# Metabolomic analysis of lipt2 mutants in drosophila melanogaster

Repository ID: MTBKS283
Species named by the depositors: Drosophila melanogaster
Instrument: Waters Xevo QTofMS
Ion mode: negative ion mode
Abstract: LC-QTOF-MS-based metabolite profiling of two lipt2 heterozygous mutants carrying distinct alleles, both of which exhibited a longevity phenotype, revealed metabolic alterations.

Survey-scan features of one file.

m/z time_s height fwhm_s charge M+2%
201.025 465 1.1e1 5 - -
89.026 465 5.1e0 6 - -
188.971 467 1.0e1 4 - -
60.016 467 8.1e0 4 - -
218.009 467 1.3e1 8 - -
128.959 468 1.2e1 4 - -
99.041 468 3.0e0 8 - -
158.993 470 7.1e0 10 - -
221.001 470 5.1e0 10 - -
158.990 471 1.4e1 7 - -
173.076 471 1.2e1 6 - -
87.044 472 7.1e0 4 - -
154.091 472 4.2e0 8 - -
127.999 472 3.0e0 4 - -
280.131 473 6.1e0 8 - -
60.019 473 5.1e0 5 - -
201.020 474 6.8e0 8 - -
87.049 474 5.1e0 6 - -
142.650 474 4.1e0 3 - -
482.970 475 9.1e0 11 - -
242.968 476 1.1e1 12 - -
585.342 476 2.0e0 5 - -
102.957 476 5.1e0 5 - -
191.086 477 3.0e0 6 - -
242.963 478 9.1e0 7 - -
228.129 479 1.3e1 7 - -
192.952 479 4.7e0 6 - -
154.084 479 6.1e0 7 - -
61.019 479 6.1e0 4 - -
245.154 479 5.1e0 8 - -
162.984 479 3.0e0 4 - -
116.966 479 3.0e0 8 - -
157.997 481 6.5e0 14 - -
203.987 481 6.1e0 5 - -
144.968 482 2.0e0 8 - -
132.865 483 4.1e0 4 - -
170.830 484 3.0e0 9 - -
105.014 484 3.0e0 4 - -
92.930 484 2.0e0 7 - -
120.038 484 4.0e0 6 - -
111.078 485 9.1e0 5 - -
168.839 486 3.0e0 5 - -
111.083 486 8.1e0 7 - -
388.947 486 5.1e0 5 - -
70.944 486 4.1e0 6 - -
89.024 487 7.7e0 5 - -
102.956 487 5.5e0 5 - -
188.971 488 1.4e1 5 - -
170.830 488 3.0e0 9 - -
91.002 489 7.1e0 11 - -
128.958 491 9.1e0 10 - -
218.004 493 1.2e1 8 - -
113.989 493 2.0e0 6 - -
87.043 495 7.1e0 9 - -
223.018 495 7.1e0 6 - -
128.002 496 7.1e0 7 - -
105.015 496 2.0e0 6 - -
99.045 497 4.1e0 12 - -
172.100 497 2.0e0 5 - -
170.081 498 1.5e1 7 - -
218.008 499 1.3e1 10 - -
61.017 500 4.1e0 6 - -
73.029 500 3.0e0 8 - -
60.017 501 1.1e1 5 - -
184.957 501 3.0e0 6 - -
96.964 502 7.2e0 5 - -
220.993 503 7.1e0 8 - -
260.874 504 1.5e1 4 - -
111.083 504 6.1e0 5 - -
402.989 504 5.1e0 4 - -
484.966 505 3.0e0 4 - -
70.947 505 2.0e0 5 - -
506.976 506 6.1e0 8 - -
240.974 507 1.0e1 6 - -
129.086 507 4.1e0 8 - -
117.056 507 2.0e0 5 - -
144.970 508 3.6e0 8 - -
101.031 509 2.0e0 4 - -
242.968 510 8.1e0 8 - -
142.021 511 1.5e1 5 - -
70.945 511 3.0e0 5 - -
102.961 512 5.1e0 6 - -
168.831 513 2.0e0 5 - -
155.069 514 1.2e1 13 - -
188.970 515 1.3e1 8 - -
61.017 515 3.0e0 13 - -
118.921 516 5.1e0 5 - -
482.957 518 5.1e0 5 - -
174.948 518 3.0e0 4 - -
128.956 519 1.1e1 6 - -
129.014 519 2.0e0 4 - -
142.017 521 1.5e1 10 - -
114.057 521 2.0e0 9 - -
154.998 523 3.0e0 7 - -
158.986 524 1.2e1 13 - -
219.008 524 8.1e0 6 - -
611.948 524 3.0e0 7 - -
158.990 525 7.1e0 7 - -
116.968 525 3.0e0 6 - -
157.088 526 1.5e1 8 - -
128.003 528 5.1e0 5 - -
549.943 530 1.1e1 8 - -
165.022 530 3.0e0 7 - -
789.461 531 5.1e0 6 - -
238.994 531 2.0e0 6 - -
133.012 532 8.1e0 9 - -
117.022 532 5.7e0 4 - -
158.993 532 4.1e0 6 - -
101.031 532 3.0e0 8 - -
569.892 532 1.0e1 6 - -
78.957 533 1.2e1 6 - -
96.963 533 6.1e0 18 - -
482.961 534 4.1e0 8 - -
778.468 535 1.4e1 6 - -
78.961 535 1.2e1 7 - -
264.133 535 1.0e1 6 - -
515.332 535 5.4e0 5 - -
101.021 535 5.1e0 6 - -
544.943 536 1.2e1 5 - -
170.084 536 5.1e0 14 - -
105.022 537 6.1e0 7 - -
87.043 537 3.0e0 6 - -
72.941 537 7.7e0 7 - -
61.989 537 5.1e0 4 - -
242.969 537 5.1e0 4 - -
535.951 538 7.7e0 4 - -
543.438 539 5.1e0 5 - -
121.032 541 4.1e0 6 - -
89.026 542 7.9e0 6 - -
619.900 542 7.1e0 6 - -
201.029 542 6.1e0 8 - -
742.084 544 6.1e0 4 - -
255.815 544 4.1e0 4 - -
125.047 544 3.4e0 5 - -
188.969 544 1.0e1 6 - -
218.007 544 9.1e0 11 - -
114.057 544 3.0e0 8 - -
194.131 544 2.0e0 5 - -
128.956 546 8.1e0 5 - -
156.097 546 4.1e0 5 - -
116.969 549 8.3e0 7 - -
223.022 550 6.1e0 10 - -
89.024 551 8.1e0 15 - -
121.032 551 5.1e0 5 - -
618.907 551 6.1e0 8 - -
96.968 555 1.1e1 6 - -
142.022 556 1.2e1 7 - -
102.958 556 6.1e0 12 - -
125.040 557 5.1e0 4 - -
87.047 558 4.1e0 6 - -
529.968 558 4.1e0 6 - -
117.028 558 2.0e0 4 - -
73.032 559 2.0e0 6 - -
91.003 560 7.1e0 13 - -
157.997 560 4.1e0 6 - -
155.070 561 7.1e0 7 - -
154.085 561 4.1e0 5 - -
158.991 563 8.9e0 12 - -
116.973 563 5.1e0 10 - -
128.961 564 1.4e1 6 - -
157.090 565 9.1e0 4 - -
157.084 566 9.1e0 6 - -
188.971 568 1.2e1 4 - -
558.906 568 4.1e0 5 - -
92.936 569 2.0e0 6 - -
114.053 571 3.0e0 4 - -
142.017 572 1.5e1 5 - -
170.085 572 4.1e0 7 - -
142.809 573 2.0e0 5 - -
118.929 575 3.0e0 4 - -
128.956 577 6.1e0 6 - -
174.111 577 2.0e0 10 - -
299.008 579 8.1e0 6 - -
223.019 579 5.1e0 8 - -
128.958 581 1.2e1 9 - -
188.974 581 1.3e1 4 - -
221.002 581 4.1e0 8 - -
505.996 582 9.8e0 6 - -
157.084 584 8.1e0 8 - -
60.017 584 7.7e0 22 - -
203.997 585 6.1e0 6 - -
125.043 587 4.1e0 10 - -
155.073 588 8.0e0 5 - -
505.981 590 8.1e0 10 - -
158.990 591 1.0e1 6 - -
127.999 591 4.7e0 10 - -
194.989 591 3.0e0 3 - -
135.041 591 6.1e0 8 - -
226.147 591 3.0e0 5 - -
299.007 592 9.2e0 6 - -
218.010 593 1.0e1 4 - -
105.016 594 5.0e0 5 - -
132.939 595 3.0e0 6 - -
102.955 598 5.1e0 7 - -
99.045 598 2.0e0 5 - -
157.997 599 9.1e0 8 - -
299.004 600 1.0e1 5 - -
284.990 602 4.9e0 5 - -
256.952 603 2.0e0 5 - -
87.044 605 5.1e0 8 - -
60.016 606 8.1e0 11 - -
89.021 606 7.1e0 9 - -
114.052 607 2.0e0 11 - -
284.984 607 5.1e0 7 - -
135.045 607 5.1e0 2 - -
244.151 607 3.4e0 5 - -
206.979 608 3.0e0 5 - -
158.988 609 9.1e0 8 - -
102.957 609 4.1e0 4 - -
135.044 612 4.1e0 6 - -
128.000 614 6.1e0 3 - -
61.016 614 3.0e0 13 - -
89.022 615 1.0e1 9 - -
244.971 615 4.1e0 6 - -
158.991 616 9.1e0 9 - -
157.087 616 8.1e0 9 - -
182.985 618 7.1e0 6 - -
170.077 618 4.1e0 7 - -
104.951 618 3.0e0 6 - -
115.073 619 1.1e1 6 - -
128.962 619 9.6e0 6 - -
105.016 619 3.0e0 7 - -
883.462 619 1.2e1 4 - -
105.020 619 4.1e0 9 - -
240.974 620 8.1e0 9 - -
91.004 620 6.1e0 6 - -
505.990 620 6.1e0 9 - -
143.019 622 8.6e0 6 - -
87.007 622 3.0e0 6 - -
122.095 623 3.0e0 6 - -
231.132 623 3.0e0 3 - -
72.939 623 2.0e0 7 - -
169.054 623 2.0e0 5 - -
230.138 625 1.4e1 4 - -
188.973 625 1.0e1 11 - -
218.004 626 1.0e1 4 - -
118.924 627 4.1e0 6 - -
60.622 627 2.0e0 6 - -
60.016 628 1.3e1 7 - -
101.024 629 1.1e1 6 - -
220.989 629 4.1e0 5 - -
128.963 630 1.4e1 5 - -
101.021 630 8.1e0 8 - -
89.024 632 7.1e0 7 - -
242.141 634 1.4e1 6 - -
114.055 634 7.1e0 3 - -
99.047 634 3.0e0 3 - -
158.995 635 8.1e0 4 - -
155.076 635 5.1e0 4 - -
111.076 635 3.0e0 6 - -
218.007 638 1.3e1 13 - -
105.016 638 6.7e0 8 - -
72.943 638 3.0e0 6 - -
314.985 640 3.0e0 6 - -
157.999 640 8.1e0 4 - -
182.982 642 6.1e0 8 - -
174.947 642 3.0e0 5 - -
230.140 642 3.0e0 4 - -
201.019 644 7.1e0 4 - -
61.020 644 3.0e0 12 - -
60.019 644 8.7e0 11 - -
105.020 644 6.1e0 3 - -
96.964 645 3.0e0 8 - -
101.020 646 2.0e0 6 - -
158.990 647 1.1e1 8 - -
89.023 647 9.1e0 9 - -
128.960 647 1.1e1 10 - -
121.027 647 3.0e0 10 - -
87.043 649 9.1e0 8 - -
223.024 649 9.1e0 7 - -
157.082 649 7.1e0 15 - -
171.103 650 7.1e0 7 - -
99.041 650 4.9e0 6 - -
114.051 651 2.0e0 6 - -
116.974 651 5.1e0 8 - -
188.969 652 1.4e1 11 - -
103.037 652 2.0e0 5 - -
201.024 653 7.1e0 7 - -
157.088 654 9.2e0 6 - -
101.026 654 6.1e0 5 - -
144.971 655 5.7e0 6 - -
120.037 655 4.1e0 3 - -
128.005 656 9.1e0 9 - -
158.992 657 9.1e0 7 - -
91.003 657 4.1e0 10 - -
59.159 658 2.0e0 6 - -
121.027 658 4.8e0 6 - -
157.992 661 6.1e0 10 - -
182.996 661 3.0e0 6 - -
158.994 662 1.0e1 6 - -
114.051 662 4.1e0 6 - -
73.030 665 3.0e0 4 - -
218.009 666 9.1e0 3 - -
182.989 666 6.1e0 4 - -
155.072 666 5.1e0 5 - -
89.019 668 7.1e0 10 - -
105.016 669 6.1e0 6 - -
228.131 670 7.1e0 6 - -
104.957 670 2.0e0 7 - -
383.284 671 1.5e1 8 - -
78.959 671 2.0e0 8 - -
433.173 672 1.0e1 8 - -
179.057 672 3.0e0 5 - -
155.072 672 4.1e0 4 - -
128.005 673 7.2e0 8 - -
99.046 673 3.6e0 6 - -
60.060 673 2.0e0 7 - -
188.974 675 9.0e0 12 - -
102.954 675 6.1e0 8 - -
91.007 675 4.1e0 9 - -
104.957 675 2.0e0 7 - -
60.172 676 2.0e0 6 - -
767.006 677 3.0e0 6 - -
125.042 678 6.1e0 4 - -
121.035 680 4.1e0 3 - -
169.062 681 3.0e0 6 - -
60.017 682 9.1e0 29 - -
72.945 684 2.0e0 8 - -
116.968 684 8.2e0 3 - -
92.930 685 3.0e0 6 - -
212.982 686 1.3e1 6 - -
169.039 686 3.0e0 4 - -
102.955 687 5.1e0 6 - -
398.322 687 3.0e0 3 - -
223.018 688 5.1e0 8 - -
149.060 689 5.1e0 5 - -
72.942 689 4.1e0 4 - -
90.998 690 6.1e0 11 - -
128.957 691 1.4e1 6 - -
61.018 691 3.0e0 8 - -
239.082 691 3.0e0 4 - -
158.987 691 1.1e1 4 - -
244.157 692 6.1e0 4 - -
60.552 692 2.0e0 6 - -
125.042 693 7.1e0 8 - -
105.020 693 1.0e1 13 - -
96.965 693 4.1e0 8 - -
154.084 695 6.1e0 4 - -
135.046 695 4.1e0 4 - -
91.003 698 5.1e0 11 - -
142.174 698 2.1e0 8 - -
128.956 699 1.4e1 9 - -
137.005 700 3.0e0 4 - -
305.019 700 2.0e0 4 - -
101.021 701 3.7e0 6 - -
116.969 702 7.1e0 6 - -
159.068 702 3.0e0 6 - -
114.058 702 3.0e0 5 - -
96.043 702 2.0e0 6 - -
373.257 703 2.0e0 5 - -
102.956 704 7.1e0 10 - -
113.985 704 4.1e0 4 - -
105.015 705 5.1e0 7 - -
120.033 705 3.0e0 3 - -
91.007 707 6.1e0 6 - -
201.024 708 7.1e0 13 - -
194.986 708 4.1e0 7 - -
87.043 708 4.1e0 9 - -
125.036 709 7.1e0 6 - -
277.133 709 3.0e0 6 - -
60.020 710 1.2e1 7 - -
264.137 710 1.1e1 5 - -
168.989 710 9.1e0 10 - -
73.030 710 3.0e0 10 - -
70.949 710 3.0e0 5 - -
242.146 711 4.1e0 5 - -
134.053 712 2.0e0 5 - -
143.022 712 8.1e0 7 - -
289.186 714 5.1e0 7 - -
120.039 714 5.1e0 11 - -
101.019 714 3.0e0 6 - -
215.129 714 2.0e0 6 - -
128.001 714 5.1e0 10 - -
99.042 714 3.0e0 6 - -
228.156 715 5.4e0 4 - -
202.989 717 1.6e1 7 - -
114.051 717 4.1e0 8 - -
170.079 717 3.0e0 5 - -
73.030 717 3.0e0 10 - -
91.004 718 9.1e0 6 - -
201.025 719 9.1e0 7 - -
125.043 719 8.1e0 7 - -
284.983 719 5.1e0 4 - -
223.013 719 7.6e0 4 - -
157.082 720 4.1e0 6 - -
121.034 720 4.1e0 6 - -
128.961 721 1.4e1 8 - -
148.054 721 4.1e0 4 - -
96.048 721 3.0e0 6 - -
87.041 721 7.1e0 4 - -
159.105 722 1.0e1 6 - -
73.026 722 3.0e0 6 - -
111.078 722 3.0e0 4 - -
128.957 723 1.3e1 10 - -
209.165 723 1.2e1 8 - -
157.996 723 5.1e0 7 - -
105.021 724 9.1e0 5 - -
120.038 724 5.8e0 14 - -
128.005 724 1.2e1 6 - -
72.944 724 3.0e0 6 - -
